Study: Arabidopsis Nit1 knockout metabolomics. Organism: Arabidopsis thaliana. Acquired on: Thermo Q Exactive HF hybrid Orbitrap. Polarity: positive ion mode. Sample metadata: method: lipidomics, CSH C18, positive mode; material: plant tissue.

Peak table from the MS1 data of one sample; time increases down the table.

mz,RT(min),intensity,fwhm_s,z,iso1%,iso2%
160.0230,5.80,5.1e5,24,-,-,-
842.5920,5.81,3.1e6,6,1,54,12
988.6949,5.81,5.9e5,3,1,64,-
747.6086,5.81,5.6e5,7,-,-,-
864.5737,5.82,7.8e5,5,1,61,19
452.3628,5.82,7.3e5,3,1,24,-
451.3578,5.82,1.4e6,3,-,-,-
503.4102,5.82,9.2e5,3,1,38,-
214.1022,5.84,1.3e6,25,-,-,-
551.4257,5.84,6.3e5,6,1,53,-
749.6248,5.85,3.6e6,3,1,67,21
591.4992,5.85,3.1e6,3,1,38,12
573.4883,5.85,1.3e6,3,1,41,-
152.1285,5.85,6.5e5,3,-,-,-
812.6928,5.85,6.3e5,3,1,63,-
789.6170,5.86,2.6e6,3,1,55,20
662.5735,5.86,1.4e6,3,1,49,-
629.4553,5.86,1.3e6,3,1,51,14
335.2584,5.86,8.2e5,3,-,-,-
490.4263,5.86,5.1e5,3,1,44,-
1165.0095,5.86,7.9e5,3,1,74,-
617.5151,5.86,7.5e5,3,1,35,-
655.4710,5.86,5.5e5,3,-,-,-
767.6333,5.86,5.4e5,3,1,61,-
473.3998,5.88,1.5e6,5,1,29,-
711.5226,5.88,5.8e5,4,-,-,-
753.5492,5.89,1.4e6,4,1,62,-
801.6599,5.89,5.1e5,6,-,-,-
165.8606,5.90,2.5e6,3,2,11,-
748.5935,5.90,1.2e6,3,1,39,-
170.1171,5.90,1.1e6,3,-,-,-
166.1114,5.90,1.1e6,3,-,-,-
607.3914,5.90,8.2e5,2,-,-,-
664.3919,5.90,6.1e5,3,-,-,-
694.4964,5.90,5.3e5,3,1,39,-
778.5910,5.91,5.0e6,4,1,51,-
736.5439,5.91,3.2e6,3,1,47,9
800.6170,5.91,2.8e6,2,1,40,-
788.6173,5.91,2.4e6,3,-,-,-
887.5681,5.91,2.3e6,4,1,50,-
165.8651,5.91,1.7e6,3,-,-,-
848.5061,5.91,1.3e6,2,1,55,26
856.6083,5.91,1.2e6,3,1,50,38
723.5108,5.91,1.1e6,2,1,45,-
406.7943,5.91,1.1e6,5,2,55,-
701.4115,5.91,1.0e6,3,1,49,-
812.5813,5.91,9.9e5,3,1,51,-
722.5322,5.91,9.4e5,2,-,-,-
731.4932,5.91,8.7e5,2,1,58,-
792.6070,5.91,7.5e5,3,1,57,-
166.1159,5.91,7.3e5,3,-,-,-
1126.0456,5.91,7.1e5,3,1,73,-
170.1217,5.91,6.9e5,3,-,-,-
242.1210,5.91,6.4e5,34,-,-,-
187.6364,5.91,5.7e5,4,-,-,-
805.6135,5.91,5.6e5,5,-,-,-
170.3680,5.91,5.3e5,3,-,-,-
800.6565,5.91,8.8e5,6,-,-,-
503.4103,5.94,9.1e5,3,1,31,-
313.2742,5.95,5.4e6,4,1,22,-
577.5199,5.95,4.3e6,4,1,41,-
339.2900,5.95,3.7e6,4,1,28,-
802.6420,5.95,2.6e6,4,1,56,-
595.5306,5.95,1.8e6,4,-,-,-
795.5395,5.95,1.1e6,4,1,48,17
611.5564,5.95,6.2e5,4,-,-,-
690.6207,5.95,5.1e5,4,1,62,-
214.0743,5.96,6.8e5,27,-,-,-
233.1125,5.96,5.7e5,15,-,-,-
420.8100,5.96,6.8e5,3,2,61,-
770.5712,5.97,3.2e6,4,1,47,12
865.5283,5.97,7.9e5,3,1,72,-
629.5670,5.97,6.8e5,5,-,-,-
840.6135,5.97,6.5e5,3,1,40,-
187.0578,5.97,5.6e5,32,-,-,-
792.5544,5.97,5.2e5,3,1,50,-
909.5388,5.98,1.6e6,4,1,72,35
596.5292,5.98,7.7e5,5,1,36,-
891.5284,5.99,7.9e5,3,1,75,44
762.6022,6.00,3.5e6,3,1,46,14
812.6944,6.00,1.3e6,6,1,64,-
766.6530,6.00,8.1e5,3,1,38,-
325.2210,6.00,7.1e5,13,-,-,-
301.1415,6.02,3.6e6,6,1,17,-
768.5789,6.03,2.9e6,3,1,51,17
925.5368,6.03,9.2e5,4,1,67,32
413.2669,6.03,8.4e5,6,1,25,-
903.5648,6.04,2.4e6,4,1,68,25
787.6023,6.04,5.0e5,4,-,-,-
436.3427,6.05,8.6e5,13,-,-,-
350.2548,6.05,6.8e5,34,-,-,-
782.6462,6.06,1.7e6,4,1,58,-
812.5791,6.06,7.3e5,3,1,54,-
765.6183,6.06,5.6e5,4,-,-,-
767.6346,6.06,1.9e6,3,1,59,22
236.1680,6.06,1.8e6,14,-,-,-
866.6613,6.06,1.7e6,6,-,-,-
908.2402,6.07,1.6e6,3,1,89,77
478.3901,6.07,7.7e5,13,1,38,-
811.6734,6.07,6.6e5,6,-,-,-
596.5099,6.07,5.7e5,3,1,37,-
654.6044,6.08,4.1e6,3,1,45,10
197.1509,6.08,8.6e5,3,-,-,-
200.0741,6.08,7.4e5,16,-,-,-
996.7165,6.08,6.3e5,3,1,55,53
197.1567,6.08,5.4e5,3,-,-,-
810.5996,6.09,2.2e6,4,1,49,-
366.2645,6.09,1.5e6,13,1,28,-
969.6499,6.09,1.5e6,3,1,50,16
852.6494,6.09,1.0e6,3,1,54,-
209.0811,6.09,6.0e5,5,-,-,-
964.6959,6.09,6.0e5,3,1,43,-
758.5702,6.09,5.6e5,6,1,50,20
188.0551,6.09,5.5e5,16,-,-,-
805.5814,6.09,4.7e6,4,1,47,13
800.6254,6.09,3.9e6,4,1,54,17
814.6333,6.09,1.5e6,4,1,56,-
159.0306,6.10,8.4e5,13,-,-,-
141.0006,6.11,3.8e6,20,-,-,-
258.0980,6.11,6.1e5,32,-,-,-
214.1056,6.11,5.9e5,4,-,-,-
281.1655,6.11,7.0e5,33,-,-,-
907.5339,6.12,2.4e6,2,1,59,28
891.5285,6.13,7.5e5,2,-,-,-
856.6076,6.13,5.8e5,3,1,84,-
191.0706,6.14,5.6e5,2,-,-,-
918.5268,6.14,5.3e5,5,-,-,-
748.6611,6.14,3.6e6,13,1,58,16
909.2385,6.14,1.4e6,3,1,76,43
908.2381,6.14,1.4e6,3,-,-,-
1072.3100,6.15,5.4e5,2,1,86,92
980.6478,6.17,3.7e6,5,1,81,49
938.5388,6.17,6.0e5,5,-,-,-
878.5205,6.17,5.1e5,3,1,86,-
1008.6830,6.18,1.2e6,3,1,70,44
886.2450,6.18,1.0e6,3,-,-,-
304.2076,6.18,7.3e5,4,-,-,-
223.6323,6.19,4.9e6,4,2,16,-
223.3889,6.19,4.2e6,4,2,35,-
223.6393,6.19,3.0e6,4,2,15,-
720.5540,6.19,2.6e6,5,1,35,8
994.6650,6.19,2.4e6,4,1,81,40
953.6020,6.19,9.4e5,4,1,21,-
834.5305,6.19,8.3e5,3,1,64,30
927.1016,6.19,8.0e5,3,-,-,-
861.7730,6.19,7.0e5,4,-,-,-
223.1303,6.19,6.7e5,3,-,-,-
895.0328,6.19,6.4e5,3,-,-,-
928.1610,6.19,6.1e5,3,-,-,-
937.5313,6.19,6.1e5,4,-,-,-
862.7237,6.19,5.4e5,3,-,-,-
615.2462,6.19,5.0e5,4,-,-,-
900.9328,6.19,9.4e5,3,-,-,-
901.9496,6.19,6.4e5,2,-,-,-
751.5520,6.19,6.0e5,4,-,-,-
1089.7102,6.19,5.2e5,5,1,76,-
568.4281,6.21,6.7e5,4,-,-,-
684.2039,6.22,5.1e5,4,1,56,-
838.6579,6.23,1.1e6,5,1,76,28
870.6225,6.24,1.0e6,7,1,66,17
915.5258,6.25,2.9e6,4,1,81,43
150.0269,6.25,2.2e6,12,-,-,-
746.5712,6.25,1.3e6,3,1,46,-
214.1015,6.25,1.2e6,4,-,-,-
448.8412,6.25,7.1e5,4,2,56,-
896.6743,6.25,7.1e5,4,1,61,-
214.1056,6.25,5.3e5,8,-,-,-
748.6160,6.27,6.8e5,3,-,-,-
749.6239,6.27,5.2e6,3,1,61,15
760.6988,6.27,3.1e6,6,1,61,18
939.5492,6.27,2.9e6,5,1,76,44
696.6511,6.27,1.6e6,4,-,-,-
810.6020,6.27,1.3e6,3,1,52,14
543.4933,6.27,1.2e6,4,1,44,-
552.4333,6.27,1.0e6,6,1,48,19
203.1797,6.27,1.0e6,3,1,15,-
800.6606,6.27,9.2e5,4,1,54,-
217.1952,6.27,7.4e5,5,-,-,-
766.6525,6.27,7.2e5,3,1,56,-
759.6773,6.27,6.4e5,6,-,-,-
353.3208,6.27,5.4e5,4,-,-,-
475.4306,6.27,5.4e5,6,1,41,-
826.6776,6.28,9.2e5,4,1,49,21
812.6943,6.28,8.6e5,5,1,68,16
848.6609,6.28,6.2e5,3,1,55,-
738.6254,6.29,3.2e6,7,-,-,-
690.5085,6.30,5.9e5,17,-,-,-
575.5040,6.31,5.1e6,3,1,43,7
789.6168,6.31,3.4e6,5,1,60,15
552.5148,6.31,2.5e6,3,1,41,7
907.5350,6.31,2.5e6,4,1,58,24
593.5149,6.31,1.4e6,3,1,36,-
478.3899,6.31,1.2e6,12,1,28,-
848.2731,6.31,9.7e5,3,-,-,-
849.2747,6.31,9.6e5,3,1,82,28
350.2548,6.31,8.3e5,61,-,-,-
209.0811,6.31,7.6e5,13,-,-,-
152.6364,6.31,6.2e5,3,-,-,-
263.2373,6.31,5.7e5,3,-,-,-
313.2740,6.32,3.7e6,3,1,17,3
337.2740,6.32,2.8e6,3,1,21,-
631.4710,6.32,1.7e6,3,1,51,-
753.6196,6.32,1.2e6,5,1,52,17
739.6291,6.32,1.0e6,6,1,28,-
152.6324,6.32,9.4e5,3,-,-,-
782.6460,6.32,7.4e5,4,1,56,-
866.5892,6.32,6.7e5,6,-,-,-
663.4546,6.32,5.4e5,12,-,-,-
683.4844,6.32,6.5e5,3,1,42,-
673.4557,6.33,6.4e5,4,1,36,30
867.5435,6.34,1.0e6,4,1,66,24
271.2424,6.34,7.3e5,6,-,-,-
931.5957,6.35,1.4e6,3,1,64,26
129.1024,6.35,5.2e5,59,-,-,-
214.1018,6.36,1.1e6,9,-,-,-
301.1413,6.37,4.0e6,7,1,19,-
641.5123,6.38,3.5e6,4,1,44,10
413.2667,6.38,9.4e5,7,1,25,-
664.5885,6.38,5.8e5,3,1,49,-
878.6701,6.39,2.1e6,4,1,53,17
856.6887,6.39,1.6e6,6,1,61,16
214.0739,6.40,6.1e5,7,-,-,-
852.6550,6.41,2.8e6,4,1,57,14
794.5685,6.41,2.2e6,4,1,51,14
830.6725,6.41,2.2e6,5,1,58,14
866.6643,6.41,8.5e5,3,1,42,15
407.3677,6.41,7.4e5,5,1,38,-
798.6019,6.41,7.4e5,4,1,38,8
887.5687,6.41,6.6e5,4,-,-,-
816.5496,6.41,6.5e5,4,1,45,-
442.4048,6.43,2.1e6,3,1,33,8
840.6494,6.43,1.9e6,4,1,59,16
753.6183,6.43,7.8e5,2,-,-,-
892.6100,6.43,7.5e5,3,-,-,-
748.6612,6.43,2.5e6,4,1,53,17
545.5090,6.44,4.5e6,4,1,43,9
891.5654,6.44,1.8e6,4,1,23,-
339.3052,6.44,6.5e5,3,1,33,-
870.6233,6.45,5.0e6,5,1,54,13
980.6486,6.46,6.5e5,5,1,92,55
552.5149,6.46,1.8e6,3,1,42,6
565.5680,6.46,5.9e5,4,1,39,-
141.0006,6.47,3.7e6,13,-,-,-
223.3818,6.47,1.2e6,4,2,32,-
214.1017,6.47,1.0e6,5,-,-,-
223.6324,6.47,8.9e5,4,-,-,-
223.3889,6.47,7.6e5,4,2,36,-
223.6395,6.47,5.9e5,4,-,-,-
214.0743,6.48,6.8e5,37,-,-,-
918.5293,6.50,8.4e5,3,-,-,-
862.6185,6.52,1.1e6,5,-,-,-
420.8100,6.52,6.3e5,4,2,42,-
568.4286,6.54,3.1e6,5,-,-,-
641.5128,6.54,2.8e6,3,1,42,9
880.6306,6.54,1.4e6,4,1,74,25
854.6653,6.54,8.6e5,4,1,53,-
165.1277,6.54,4.8e6,3,1,10,-
696.5913,6.54,1.9e6,3,1,52,13
781.5821,6.54,1.1e6,3,1,45,16
413.2668,6.54,1.0e6,10,1,31,-
863.6215,6.54,7.4e5,4,1,32,-
858.6234,6.54,6.7e5,5,1,56,17
701.5489,6.54,5.6e5,3,1,59,-
301.1414,6.55,4.1e6,10,-,-,-
731.6548,6.55,9.1e5,8,-,-,-
782.6461,6.55,8.8e5,5,1,66,-
214.1021,6.56,1.4e6,11,-,-,-
617.6031,6.56,7.3e5,4,1,53,10
679.4324,6.57,3.1e6,3,1,47,13
737.6224,6.57,2.7e6,4,1,53,21
761.7019,6.57,5.3e5,4,1,34,-
805.6130,6.57,9.4e5,4,1,81,-
1029.7024,6.57,6.0e5,4,1,76,-
131.1626,6.58,1.6e6,4,-,-,-
800.6579,6.59,2.8e6,4,1,53,-
824.6178,6.59,2.7e6,4,1,58,14
748.6612,6.59,2.4e6,4,1,57,16
434.8256,6.59,1.2e6,4,2,57,-
760.6993,6.59,1.1e6,4,-,-,-
868.6434,6.59,8.7e5,4,1,57,-
302.1450,6.59,8.3e5,10,-,-,-
846.6001,6.59,6.6e5,4,1,61,-
410.7787,6.59,6.2e5,12,2,51,-
754.6211,6.59,5.5e5,4,1,24,-
543.4934,6.59,5.2e5,6,1,37,-
571.4433,6.59,5.1e5,6,1,27,-
984.2581,6.60,1.2e6,4,-,-,-
654.6044,6.61,4.7e6,4,1,46,12
702.6021,6.61,3.0e6,4,1,46,14
676.5861,6.61,2.0e6,7,1,40,10
848.6598,6.61,1.9e6,4,1,54,18
826.6776,6.61,1.6e6,4,1,53,-
363.2688,6.61,1.4e6,4,1,24,-
820.5858,6.61,1.4e6,4,1,61,14
753.6179,6.61,9.5e5,4,-,-,-
807.5941,6.61,6.6e5,3,1,50,-
327.3050,6.62,1.1e6,4,1,28,-
695.6141,6.63,2.5e6,5,1,50,-
562.5355,6.63,1.8e6,4,1,43,9
730.6511,6.63,1.6e6,7,-,-,-
735.6067,6.63,9.2e5,4,1,56,-
822.6444,6.63,8.1e5,4,1,56,13
585.5015,6.63,8.1e5,4,1,39,-
285.2581,6.63,6.6e5,4,-,-,-
608.5782,6.63,6.3e5,3,1,48,-
635.6140,6.63,6.0e5,3,1,45,-
624.5576,6.65,8.7e5,4,1,38,-
478.3901,6.67,1.2e6,20,-,-,-
209.0811,6.67,6.1e5,3,-,-,-
1146.3278,6.67,5.4e5,3,1,108,-
805.5902,6.68,1.7e6,4,1,56,-
205.1226,6.68,8.4e5,5,1,9,-
788.6093,6.68,8.0e5,3,-,-,-
395.3678,6.68,7.2e5,3,1,34,-
557.4366,6.68,7.1e5,4,1,49,-
847.5752,6.68,5.5e5,3,-,-,-
395.2951,6.68,5.2e5,3,-,-,-
767.6336,6.68,5.0e6,5,1,62,15
766.6530,6.68,3.4e6,4,-,-,-
191.1069,6.68,3.3e6,4,1,12,-
982.2588,6.68,2.0e6,3,1,86,89
811.6726,6.68,1.9e6,3,-,-,-
599.4828,6.68,1.5e6,3,1,39,7
407.3677,6.68,1.4e6,5,1,40,-
339.3053,6.68,1.3e6,4,1,25,-
475.4309,6.68,1.2e6,3,1,35,-
667.5458,6.68,1.1e6,4,1,54,9
489.3735,6.68,1.1e6,3,1,29,-
151.0756,6.68,1.0e6,4,-,-,-
531.4207,6.68,9.7e5,3,1,38,-
748.6162,6.68,8.3e5,3,-,-,-
1029.7020,6.68,8.3e5,4,1,89,27
1024.7484,6.68,8.2e5,3,1,60,13
271.2425,6.68,7.6e5,3,1,24,-
463.3579,6.68,7.3e5,3,1,29,-
196.1615,6.68,6.9e5,4,-,-,-
1052.6124,6.68,6.8e5,4,1,97,69
217.1952,6.68,5.8e5,3,-,-,-
421.3108,6.68,5.6e5,4,-,-,-
187.4026,6.68,5.2e5,4,-,-,-
581.5494,6.68,5.1e5,5,-,-,-
679.6190,6.71,5.2e6,4,-,-,-
892.6860,6.71,3.4e6,5,1,58,17
732.6662,6.71,1.5e6,5,-,-,-
580.5463,6.71,1.1e6,5,-,-,-
480.5141,6.71,6.7e5,3,1,39,-
543.4933,6.71,5.4e5,5,-,-,-
812.6188,6.73,3.4e6,3,1,59,16
419.3524,6.73,3.1e6,3,1,29,-
531.4778,6.73,2.2e6,3,1,36,-
236.1680,6.73,2.0e6,58,-,-,-
697.6293,6.73,2.0e6,5,-,-,-
569.4355,6.73,1.9e6,3,1,43,-
698.6316,6.73,1.8e6,4,-,-,-
695.6139,6.73,1.4e6,4,1,42,-
708.6513,6.73,1.3e6,4,1,46,-
137.1234,6.73,1.2e6,3,-,-,-
692.5986,6.73,1.2e6,3,1,64,-
816.6488,6.73,1.1e6,4,1,65,-
730.6512,6.73,1.1e6,3,-,-,-
165.1276,6.73,9.3e5,3,-,-,-
733.6697,6.73,8.2e5,4,-,-,-
492.4420,6.73,8.0e5,3,-,-,-
137.1268,6.73,7.8e5,3,-,-,-
850.5959,6.73,7.7e5,3,1,45,-
191.0706,6.73,7.5e5,8,-,-,-
693.5648,6.73,7.2e5,3,-,-,-
575.5159,6.73,7.1e5,3,-,-,-
862.6177,6.73,6.8e5,3,1,71,-
553.4605,6.73,6.8e5,3,1,44,-
149.0600,6.73,6.4e5,2,-,-,-
903.5643,6.73,5.8e5,4,1,89,-
425.8013,6.73,7.2e5,3,2,50,-
425.2956,6.73,5.4e5,3,-,-,-
700.6039,6.73,5.2e5,3,1,70,-
156.1134,6.74,1.1e6,45,-,-,-
847.6981,6.75,1.8e6,4,1,19,-
886.6933,6.75,1.7e6,4,1,59,19
848.5810,6.75,8.1e5,4,-,-,-
699.6358,6.75,6.2e5,5,1,19,-
664.6031,6.75,5.7e5,3,-,-,-
786.6045,6.75,5.5e5,3,-,-,-
211.1683,6.75,5.5e5,3,-,-,-
731.6554,6.75,5.4e5,3,-,-,-
882.6438,6.75,5.1e5,7,-,-,-
160.0230,6.76,6.8e5,20,-,-,-
907.5957,6.77,3.2e6,4,1,59,21
586.5415,6.77,2.1e6,4,1,41,8
551.5039,6.77,1.4e6,4,1,28,-
200.0740,6.77,7.8e5,61,-,-,-
891.5402,6.78,5.3e5,5,1,72,-
163.1331,6.79,1.8e6,52,-,-,-
591.4971,6.80,2.4e6,3,1,33,8
983.2601,6.80,1.3e6,4,1,83,63
751.6390,6.80,1.0e6,4,1,54,-
786.6762,6.80,9.5e5,4,1,66,17
279.1529,6.80,6.9e5,3,-,-,-
791.6317,6.80,6.5e5,4,1,67,-
141.0006,6.84,4.2e6,53,1,7,-
617.5125,6.84,2.0e6,4,1,53,9
